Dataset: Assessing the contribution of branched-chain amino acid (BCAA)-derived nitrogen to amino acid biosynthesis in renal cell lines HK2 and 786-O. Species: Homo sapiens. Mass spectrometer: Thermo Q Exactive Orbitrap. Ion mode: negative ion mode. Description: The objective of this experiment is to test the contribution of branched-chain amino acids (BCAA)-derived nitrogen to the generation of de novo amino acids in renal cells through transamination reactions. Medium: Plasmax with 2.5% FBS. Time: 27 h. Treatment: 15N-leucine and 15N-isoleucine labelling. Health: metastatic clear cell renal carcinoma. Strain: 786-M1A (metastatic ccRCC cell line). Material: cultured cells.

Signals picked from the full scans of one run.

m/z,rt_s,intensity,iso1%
658.122,631,2.5e5,-
145.123,631,2.5e5,-
160.007,631,1.7e5,-
140.071,631,1.6e5,-
388.000,631,1.6e5,-
76.770,631,1.4e5,-
304.060,632,3.3e5,-
146.057,632,3.3e5,-
498.090,632,2.7e5,-
386.002,632,2.2e5,-
254.078,632,2.1e5,-
260.088,632,1.9e5,-
242.103,632,1.8e5,-
262.086,632,1.6e5,-
491.076,632,1.5e5,-
321.130,632,6.7e4,-
305.044,633,4.9e5,-
497.093,633,4.6e5,-
306.135,633,3.1e5,-
149.096,633,1.5e5,-
144.067,633,1.3e5,-
99.055,633,4.9e4,-
475.111,634,6.2e5,-
147.036,634,4.9e5,-
476.108,634,3.5e5,-
147.059,634,2.3e5,-
168.024,634,9.2e4,-
519.075,634,8.5e4,-
87.055,634,5.8e4,-
306.224,636,1.6e5,-
96.960,636,1.5e5,-
143.045,636,7.3e4,-
138.019,637,6.5e5,-
293.099,637,5.1e5,-
231.062,637,4.4e5,-
331.046,637,3.3e5,-
297.046,637,1.8e5,-
93.019,637,1.7e5,-
379.977,637,1.0e5,-
125.900,638,6.3e5,-
338.059,638,3.2e5,-
294.096,638,3.0e5,-
134.061,638,2.7e5,-
332.042,638,1.7e5,-
184.001,638,1.6e5,-
357.133,638,1.4e5,-
206.012,638,8.7e4,-
250.092,638,8.3e4,-
202.003,640,6.7e5,-
337.063,640,6.5e5,-
204.051,640,4.5e5,-
98.025,640,3.6e5,-
234.978,640,3.0e5,-
147.061,640,3.0e5,-
128.030,640,2.2e5,-
145.999,640,2.1e5,-
203.000,640,2.0e5,-
145.902,640,1.6e5,-
147.092,640,7.0e4,-
129.019,641,4.6e5,-
146.055,641,4.4e5,-
146.032,641,3.5e5,-
146.095,641,3.1e5,-
147.025,641,2.6e5,-
306.131,641,1.9e5,-
146.994,641,1.1e5,-
488.161,641,7.6e4,-
91.996,641,5.0e4,-
245.971,642,7.0e5,-
267.072,642,4.7e5,-
521.131,642,4.1e5,32
183.970,642,3.5e5,-
261.072,642,3.3e5,-
215.960,642,1.8e5,-
201.981,642,1.8e5,-
99.926,642,1.4e5,-
147.066,642,1.2e5,-
170.028,642,1.1e5,-
129.092,643,6.5e5,-
383.083,643,5.0e5,-
80.965,643,2.6e5,-
246.968,643,1.8e5,-
135.971,643,1.4e5,-
223.133,643,1.3e5,-
451.086,643,1.2e5,-
543.113,643,1.2e5,-
116.071,643,1.2e5,-
507.096,643,5.2e4,-
103.999,645,6.6e5,-
125.900,645,5.8e5,-
361.101,645,2.4e5,-
127.897,645,2.3e5,-
471.104,645,1.9e5,-
243.062,645,1.4e5,-
133.014,645,1.3e5,-
100.040,645,1.3e5,-
141.092,645,1.1e5,-
329.124,645,9.1e4,-
562.035,645,9.1e4,-
140.011,645,8.0e4,-
121.040,646,5.4e5,-
208.020,646,2.2e5,-
684.083,646,2.1e5,63
114.936,646,1.6e5,-
398.986,646,1.4e5,-
429.104,646,1.3e5,-
78.957,646,1.0e5,-
173.045,646,1.0e5,-
302.099,646,9.2e4,-
384.080,646,8.8e4,-
171.102,646,8.6e4,-
318.022,646,7.8e4,-
388.013,647,3.2e5,-
225.099,647,1.8e5,-
185.154,647,1.2e5,-
405.065,647,9.2e4,-
75.009,647,8.8e4,-
574.100,647,8.6e4,-
215.046,647,8.6e4,-
110.025,647,8.5e4,-
565.096,647,8.2e4,-
116.035,647,7.1e4,-
412.031,647,7.0e4,-
506.097,647,6.6e4,-
215.092,647,6.5e4,-
270.005,647,6.3e4,-
552.118,647,6.2e4,-
133.033,648,5.1e5,-
236.030,648,4.1e5,-
397.988,648,3.5e5,-
321.007,648,2.7e5,-
98.967,648,1.2e5,-
227.129,648,6.8e4,-
166.040,648,5.6e4,-
124.001,648,5.1e4,-
164.035,650,1.6e5,-
189.076,650,1.5e5,-
158.126,650,1.4e5,-
207.102,650,1.0e5,-
143.035,650,9.2e4,-
273.992,650,7.8e4,-
99.081,650,5.4e4,-
233.030,650,5.0e4,-
115.003,651,7.7e5,-
301.065,651,5.5e5,-
302.062,651,2.7e5,-
132.024,651,2.6e5,-
145.050,651,8.4e4,-
187.061,651,7.3e4,-
256.236,651,5.9e4,-
492.081,651,5.2e4,-
144.975,652,3.4e5,-
214.832,652,2.0e5,-
369.067,652,1.3e5,-
175.061,652,9.2e4,-
345.029,652,8.4e4,-
244.119,652,7.0e4,-
245.103,652,5.5e4,-
385.969,652,5.2e4,-
217.071,652,4.9e4,-
103.999,653,7.1e5,-
84.009,653,6.4e5,-
132.025,653,4.3e5,-
80.012,653,2.4e5,-
213.078,653,1.1e5,-
185.081,653,9.6e4,-
142.051,653,8.0e4,-
155.107,653,7.4e4,-
219.186,653,7.2e4,-
132.071,653,7.1e4,-
132.049,653,7.1e4,-
461.095,653,7.0e4,-
103.076,653,6.0e4,-
130.051,655,3.3e5,-
306.992,655,1.7e5,-
94.993,655,1.4e5,-
483.077,655,1.1e5,-
216.830,655,9.9e4,-
281.248,655,9.4e4,-
184.061,655,8.2e4,-
265.067,655,7.5e4,-
304.115,655,7.1e4,-
214.071,655,5.6e4,-
346.026,655,5.4e4,-
114.019,656,7.5e5,3
125.900,656,3.5e5,-
107.934,656,3.4e5,-
187.987,656,2.3e5,-
203.834,656,1.5e5,-
205.832,656,1.4e5,-
143.915,656,1.2e5,-
111.009,656,8.1e4,-
277.144,656,6.8e4,-
332.010,656,6.7e4,-
189.040,656,5.7e4,-
365.962,656,5.6e4,-
456.084,656,5.4e4,-
131.048,656,5.2e4,-
288.046,657,7.4e5,11
115.921,657,4.6e5,-
